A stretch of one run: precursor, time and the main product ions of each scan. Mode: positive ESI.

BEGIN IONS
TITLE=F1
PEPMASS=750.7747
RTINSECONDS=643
158.9612 1
226.9484 5
362.9179 1
384.9138 1
480.5644 1
693.3473 3
694.3514 1
695.3474 1
696.3567 1
708.3553 1
709.3812 100
709.5392 1
710.3852 46
711.3817 53
711.4800 1
712.3854 18
713.3871 5
713.5352 2
746.8481 2
747.8499 2
748.5554 1
748.8602 2
END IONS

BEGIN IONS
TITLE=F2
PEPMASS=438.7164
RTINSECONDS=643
167.0287 50
186.8857 65
201.1569 60
210.0755 56
215.1381 57
223.0962 65
226.9465 49
238.9043 54
270.3217 49
286.8422 62
301.2140 47
303.1941 72
361.2951 53
362.3266 57
371.1653 100
401.3407 54
429.2503 64
433.1388 53
436.2834 62
438.7181 57
END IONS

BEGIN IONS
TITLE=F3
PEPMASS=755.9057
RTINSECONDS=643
114.0859 4
200.9497 3
226.9474 5
238.1084 3
238.9012 4
242.9284 6
270.9862 4
294.9336 3
332.9122 3
353.1719 3
364.1866 3
414.7812 3
432.2406 3
444.2661 3
472.9267 3
515.1670 3
523.2166 3
551.1079 3
655.3118 5
664.4667 3
670.4865 4
695.3453 10
696.3549 8
709.5372 7
710.3865 10
710.5446 4
711.3804 100
711.5430 6
712.3845 53
713.3867 20
714.4005 5
735.3405 3
752.3945 5
753.4092 3
753.5272 52
754.2543 3
END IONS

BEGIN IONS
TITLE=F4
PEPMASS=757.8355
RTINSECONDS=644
158.9636 30
183.0430 22
185.1352 25
216.9102 23
226.9485 96
284.8102 22
292.9536 22
310.8921 32
321.8774 21
341.2152 30
362.9258 28
369.2006 23
378.9058 27
438.1844 28
463.3732 25
522.5914 22
556.7834 21
566.9000 24
591.8804 24
593.2899 22
608.8660 27
619.6015 21
630.3409 28
643.3914 30
676.3983 23
691.5149 25
712.3894 59
713.3831 80
713.4584 40
715.3890 27
727.5262 21
732.0414 29
753.5187 63
754.5295 73
755.5276 100
757.8447 21
END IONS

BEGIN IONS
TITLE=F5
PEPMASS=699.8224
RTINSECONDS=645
109.1024 9
123.1159 8
158.9615 64
173.0949 8
189.1310 8
191.1366 8
197.1302 9
226.9507 100
227.9576 14
228.9561 9
277.1361 10
283.2374 8
291.1955 9
292.0212 9
299.2328 9
307.2018 11
317.2534 8
358.7389 8
361.2736 9
362.9276 22
419.2790 9
430.9154 61
433.2626 10
446.3399 9
474.3077 9
498.8989 35
545.3770 10
566.8840 10
578.4037 10
647.4689 9
665.4718 15
677.1074 10
681.4636 8
683.4888 28
684.4968 11
697.4647 40
END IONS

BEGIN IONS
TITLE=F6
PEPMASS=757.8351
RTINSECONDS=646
136.1120 16
216.9251 17
223.1340 16
226.9465 74
241.8897 18
261.1836 16
276.9496 16
329.2543 16
337.2453 21
349.2292 20
352.8217 17
371.1520 16
404.9188 16
419.3104 16
420.8806 27
421.8853 18
448.3629 17
470.8459 16
485.9077 15
498.9031 18
550.7697 15
559.3556 15
564.5131 20
582.3951 16
589.3932 16
602.5422 19
605.8828 16
620.3277 16
689.4882 16
712.3838 53
713.3843 78
714.4025 18
753.5176 65
754.5291 100
755.5421 42
755.6725 16
END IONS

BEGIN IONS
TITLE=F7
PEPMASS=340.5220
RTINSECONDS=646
103.9194 60
239.2418 36
251.2344 34
281.1175 42
299.3077 33
338.3402 100
END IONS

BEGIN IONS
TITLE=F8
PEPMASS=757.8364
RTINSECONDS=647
200.9513 17
216.9158 17
226.9488 34
286.9590 17
333.1724 18
362.9220 26
363.2175 18
364.9265 17
407.1720 18
414.7715 17
416.8651 30
419.9462 23
430.9126 16
488.8743 24
489.7603 17
508.5924 31
515.8878 21
521.1982 18
556.8552 23
595.0196 18
620.1049 17
624.7762 23
626.7572 17
668.7487 17
683.4920 23
712.3756 57
713.3828 100
714.3852 28
722.5734 19
727.5069 19
730.3444 23
737.4759 16
750.2179 17
754.5325 70
755.4841 35
755.5273 77
END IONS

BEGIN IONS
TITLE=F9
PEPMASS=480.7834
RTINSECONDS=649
140.1107 32
184.8886 34
226.1793 35
228.0654 44
230.2492 41
243.2815 38
244.9635 48
256.2849 29
257.3042 43
301.1319 33
313.1692 32
343.1273 28
357.1389 33
404.9874 32
441.2979 100
446.2804 33
478.5110 41
479.2251 33
END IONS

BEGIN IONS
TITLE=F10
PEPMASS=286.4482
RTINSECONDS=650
115.9079 14
162.9037 18
192.8679 15
204.8705 12
268.2949 11
284.2595 13
284.2953 100
END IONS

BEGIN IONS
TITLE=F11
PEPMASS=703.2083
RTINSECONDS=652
109.0648 9
146.0943 10
158.9616 53
184.8897 9
226.9487 86
227.9553 8
238.9068 8
251.1622 8
263.1363 10
264.2645 8
286.3195 10
289.1512 9
294.9386 11
305.1853 9
323.1598 7
334.8202 8
362.9230 23
366.8029 8
369.9497 8
401.9379 11
430.9109 100
462.3237 8
463.8609 9
470.2423 14
498.8956 29
525.3500 8
566.8910 33
594.8749 8
632.4749 9
634.8813 11
646.3767 8
663.4655 8
699.4808 22
700.4774 16
701.3887 11
701.4906 16
END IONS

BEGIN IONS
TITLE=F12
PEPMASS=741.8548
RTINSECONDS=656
83.9806 2
90.9785 2
158.9641 2
200.9504 3
219.0924 2
226.8858 2
226.9470 2
242.9198 2
269.9545 2
389.1969 4
391.2063 9
392.2189 2
430.9136 2
441.1288 2
469.9208 2
472.9026 3
540.8881 2
569.3760 2
601.3342 3
608.8961 2
658.9468 2
684.4901 2
702.8522 3
702.9034 2
703.8955 2
709.9265 2
721.4646 2
723.4803 2
724.4882 2
731.8085 2
734.9009 2
735.4404 2
737.5410 2
738.6158 3
739.4764 100
739.6060 2
END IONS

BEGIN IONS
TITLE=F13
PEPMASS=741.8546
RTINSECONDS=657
158.9614 3
221.1028 2
226.9491 7
227.9511 2
296.1596 3
305.9504 2
337.1396 2
362.9200 3
389.1993 3
390.1902 4
391.2096 5
392.2038 4
407.0359 2
419.3841 2
421.9756 2
430.9062 4
431.2242 2
466.5386 2
466.7278 2
499.4000 2
504.3658 2
506.8444 2
537.9110 3
556.8198 2
569.3840 2
573.1982 2
603.3503 3
623.7577 2
650.8713 2
653.7629 3
680.8235 2
723.4726 3
734.2112 3
738.4895 4
739.1094 3
739.4736 100
END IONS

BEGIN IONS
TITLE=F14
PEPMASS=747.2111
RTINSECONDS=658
226.9503 2
653.3145 2
693.3485 4
694.3517 1
695.3494 2
709.3818 100
710.3847 34
711.3785 23
712.3777 3
743.5040 4
744.5031 2
745.5009 2
END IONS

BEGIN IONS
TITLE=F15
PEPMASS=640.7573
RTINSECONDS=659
173.1548 36
186.1243 27
226.9516 56
243.1828 42
244.9602 36
269.2130 31
272.1987 33
273.1680 28
283.2660 65
286.2452 28
301.1663 28
362.9365 92
367.0695 26
369.7773 29
379.4590 28
382.9399 27
419.3881 26
430.9118 45
436.9764 30
473.8864 26
475.5685 40
564.7121 26
574.9382 36
576.5329 26
577.1446 26
595.4425 28
611.9224 28
636.6949 26
636.8707 28
637.4763 31
637.9733 67
638.4703 100
638.6353 36
638.9613 30
639.1475 34
END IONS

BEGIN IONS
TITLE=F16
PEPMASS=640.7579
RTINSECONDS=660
135.0462 32
173.1494 29
193.1162 34
214.1723 26
226.9484 40
233.1777 30
243.1756 36
248.1749 50
268.9614 26
301.2005 44
330.7470 32
362.9173 46
420.9498 30
448.4133 31
501.9461 26
502.9585 32
514.4651 35
561.3876 28
574.8184 27
608.3879 36
611.4073 29
611.9365 28
623.4489 30
629.9493 28
634.8881 28
637.9590 42
638.3672 37
638.4632 100
638.6117 62
638.9662 58
END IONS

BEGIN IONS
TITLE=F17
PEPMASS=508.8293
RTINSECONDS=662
141.9585 31
158.9634 33
169.0840 36
190.8997 33
226.9468 100
239.9596 32
248.1000 31
256.2519 30
256.2997 30
257.2977 28
293.1744 33
306.8949 62
318.8014 35
335.1893 36
345.0145 28
371.1556 64
379.9166 31
395.3430 31
410.4311 31
438.2401 28
439.1500 54
440.1485 33
445.8053 33
450.5188 28
466.5269 41
467.4975 28
470.3715 35
471.2004 31
474.6664 33
476.2544 30
486.3423 29
504.2049 30
506.2040 41
506.5174 33
506.5661 67
507.3155 84
END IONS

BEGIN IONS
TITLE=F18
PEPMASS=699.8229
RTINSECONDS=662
157.0935 9
158.9624 23
225.1151 8
226.2540 9
226.9505 80
228.9552 8
230.9289 8
235.1357 14
285.8111 11
294.9379 9
311.2880 8
313.2958 11
321.1596 9
323.9721 9
357.1420 8
362.9285 14
389.2148 9
397.1927 12
430.9121 100
459.1714 11
461.2844 11
462.3020 8
498.8992 23
499.9120 9
499.9604 11
508.5391 8
508.5840 9
541.9103 8
561.3431 15
562.3362 8
566.8870 21
671.3040 9
684.5146 8
685.7698 10
697.4603 20
697.6038 10
END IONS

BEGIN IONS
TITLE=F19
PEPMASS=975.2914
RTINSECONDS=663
158.9647 19
177.1210 9
186.2173 9
226.9497 100
227.9639 12
232.0801 10
266.9660 10
268.9431 11
294.9408 16
335.9180 12
349.3014 9
362.9284 35
430.9139 17
431.2527 10
434.9796 9
526.7618 9
566.8955 14
602.5373 9
641.4607 10
690.5743 9
702.8624 40
704.8670 14
765.8286 9
770.8483 14
838.3989 9
838.8448 34
839.8456 12
839.9379 11
847.0749 10
872.6652 10
890.6375 10
913.1531 10
917.9998 9
940.8077 9
970.7647 9
973.6427 28
END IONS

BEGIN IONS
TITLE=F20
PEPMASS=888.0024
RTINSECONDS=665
158.9612 10
226.9488 29
242.9291 7
294.9735 6
311.0819 6
311.8650 7
354.9017 8
362.9228 17
390.1823 7
456.8393 9
494.3807 8
494.5641 7
497.2694 6
498.9081 16
515.2491 17
531.2392 26
532.2479 8
536.2443 6
547.2642 6
548.2421 7
549.2514 16
550.2606 8
559.2322 25
566.8795 8
590.2606 7
591.2608 100
592.2598 25
593.2443 9
607.2576 10
608.2660 26
609.2740 32
610.2700 13
702.8773 6
753.4017 6
869.5569 7
870.5692 12
END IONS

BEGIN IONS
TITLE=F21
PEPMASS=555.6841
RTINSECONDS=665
210.1072 29
214.0480 44
216.9192 36
226.9457 60
235.1304 32
239.0489 30
242.1105 32
251.2196 49
254.2845 36
258.1098 47
272.1208 32
279.1172 30
287.1018 28
294.9299 30
299.3537 38
324.3385 29
352.8971 47
374.3149 42
416.3126 44
417.3169 79
420.8781 45
424.2567 29
430.9179 84
441.2893 34
453.3459 28
486.3506 33
492.8599 28
499.3215 33
501.3733 36
515.3207 32
516.5455 31
518.8454 50
523.3951 52
553.3833 100
553.6063 37
553.8777 61
END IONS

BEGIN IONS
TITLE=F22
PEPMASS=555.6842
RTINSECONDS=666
158.9606 29
200.8658 35
226.9459 30
252.8773 29
254.2968 28
261.9111 44
264.1733 57
265.9583 29
272.1296 40
273.1430 40
282.8854 29
298.8745 35
320.8718 31
325.3489 31
329.0020 32
353.8070 32
399.2297 32
412.9182 33
416.3147 79
417.3145 40
472.9168 35
488.7765 30
497.1039 31
508.5482 37
509.5314 40
510.4211 34
523.3853 22
536.6060 48
552.6359 21
553.3846 100
553.5645 28
553.8806 93
END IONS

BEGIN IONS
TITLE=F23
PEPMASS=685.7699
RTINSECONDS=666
90.9710 42
107.9642 47
149.0189 43
158.9608 46
226.9513 78
228.9497 34
235.1510 43
249.1417 36
294.9453 37
298.9226 54
308.8945 33
311.0845 38
347.7809 34
465.2117 37
509.3607 38
514.8451 34
546.4546 33
553.4164 39
566.8847 44
610.7861 39
614.0365 43
616.5931 25
650.4096 39
657.2578 33
665.3783 35
668.5129 35
681.8728 35
682.5543 38
683.3388 41
683.4370 100
683.5887 36
END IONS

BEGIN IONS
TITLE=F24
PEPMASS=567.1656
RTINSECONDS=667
132.9872 6
134.9910 5
158.9637 29
159.0638 6
180.0828 6
182.8920 5
225.8054 7
226.9501 90
233.8044 5
249.1355 6
265.9551 5
294.9372 37
301.1734 5
326.8798 6
337.2056 6
347.7848 6
360.0473 6
362.9250 100
371.1448 5
409.4605 5
420.2405 5
430.9115 87
432.9330 6
498.9040 11
501.2340 5
505.9134 6
520.5642 5
536.3942 6
548.5359 5
549.5290 5
550.5463 5
562.3697 6
563.4318 5
564.3608 5
564.6093 7
565.3410 9
END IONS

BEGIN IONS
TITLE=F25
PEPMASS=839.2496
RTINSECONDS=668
95.0854 9
158.9639 27
184.8833 11
204.9786 8
216.9157 9
226.9244 9
226.9491 100
294.9360 9
311.9204 7
330.9286 7
347.2506 7
362.8428 8
362.9238 12
415.2992 9
426.1306 8
430.9165 33
431.9232 9
464.2553 7
484.4839 7
490.4498 8
498.9030 19
499.2669 8
500.8999 8
537.4407 7
566.2740 7
566.8910 27
633.6965 8
634.8734 18
702.7778 8
702.8640 55
702.9320 7
757.5837 10
776.0361 9
795.5578 7
802.2955 8
837.5692 10
END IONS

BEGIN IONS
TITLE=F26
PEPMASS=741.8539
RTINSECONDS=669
106.9515 18
111.1150 15
147.9957 14
158.9610 17
189.0569 18
200.9478 16
226.7483 15
226.9521 53
242.9292 19
275.3002 15
297.1813 16
308.8743 17
353.2200 14
371.4326 15
391.2062 48
396.2341 16
402.8482 18
402.9481 16
415.2345 16
436.8647 16
437.8593 15
461.2123 16
472.8984 20
475.5127 15
512.0231 15
540.8776 31
541.8246 15
600.6986 18
603.3672 31
608.8750 23
656.0755 15
697.2820 16
702.8694 22
723.4686 21
739.4784 100
740.1709 19
END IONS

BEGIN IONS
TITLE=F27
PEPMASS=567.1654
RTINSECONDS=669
90.9768 7
90.9901 9
158.9625 57
182.9001 7
208.1272 7
214.1553 12
226.9497 100
227.9658 7
250.8786 6
265.9780 8
294.9361 32
295.9443 11
296.9824 6
298.9814 8
315.2680 8
339.1891 8
362.9258 82
371.1910 8
387.2159 7
429.1717 7
430.8345 7
430.9114 99
431.9586 8
456.3155 8
456.9873 7
482.5328 6
494.5744 7
498.9140 9
532.3713 13
532.8795 8
536.3207 7
547.4277 8
550.5560 9
564.4917 8
564.5975 8
565.3430 7
END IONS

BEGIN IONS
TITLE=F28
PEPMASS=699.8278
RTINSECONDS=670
156.9354 11
158.9644 74
179.9734 9
199.0681 8
226.9503 82
283.2573 9
289.0922 9
289.1717 9
292.0175 9
292.9636 8
294.9422 10
311.2954 8
313.2151 9
362.9242 31
363.9232 10
430.9157 100
437.1642 10
461.0072 8
461.3576 8
498.9056 27
499.8987 10
560.4946 9
566.8237 11
566.9658 8
567.8948 8
590.1723 8
634.8579 8
666.5137 10
669.4546 9
670.4802 10
676.0510 8
683.4685 9
693.8395 9
696.9720 8
697.2031 8
697.4680 10
END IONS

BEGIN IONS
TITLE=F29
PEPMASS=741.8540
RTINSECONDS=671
158.9585 18
194.0856 18
226.9471 28
252.8807 20
268.9784 14
273.1749 19
321.1579 15
347.1798 19
362.9264 14
391.2136 49
392.2116 16
430.9115 15
431.2931 13
469.4102 15
495.4333 15
514.7147 16
520.3729 14
527.4459 14
531.0621 14
536.7494 18
543.3849 14
545.6089 20
557.8070 13
569.0145 17
585.3436 13
605.3503 15
635.2958 14
646.2457 15
662.7435 15
719.8499 13
723.4664 13
725.5227 20
728.8090 15
737.6073 16
737.7100 13
739.4726 100
END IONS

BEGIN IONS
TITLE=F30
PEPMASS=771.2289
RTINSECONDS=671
153.0242 7
158.9626 21
169.0972 7
200.9535 9
226.9494 100
228.9559 8
294.9363 16
295.9512 7
360.9424 7
362.9271 41
363.9280 7
401.9422 7
418.0107 8
429.3078 7
430.9137 40
486.2426 7
498.9009 31
500.9239 8
501.0606 7
540.8785 8
551.5789 7
566.8802 46
569.2803 7
610.7277 7
625.3895 7
634.8715 23
637.8813 8
664.7274 7
702.4512 8
702.6463 7
767.5190 10
767.9705 8
768.5060 12
769.3165 8
769.5200 14
769.6516 9
END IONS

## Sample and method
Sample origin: Cyanobacteria
MS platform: maXis
Preparation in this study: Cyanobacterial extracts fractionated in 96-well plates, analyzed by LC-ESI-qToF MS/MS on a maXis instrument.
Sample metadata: method: LC-ESI-qToF MS/MS, maXis
Title: Cyanobacteria
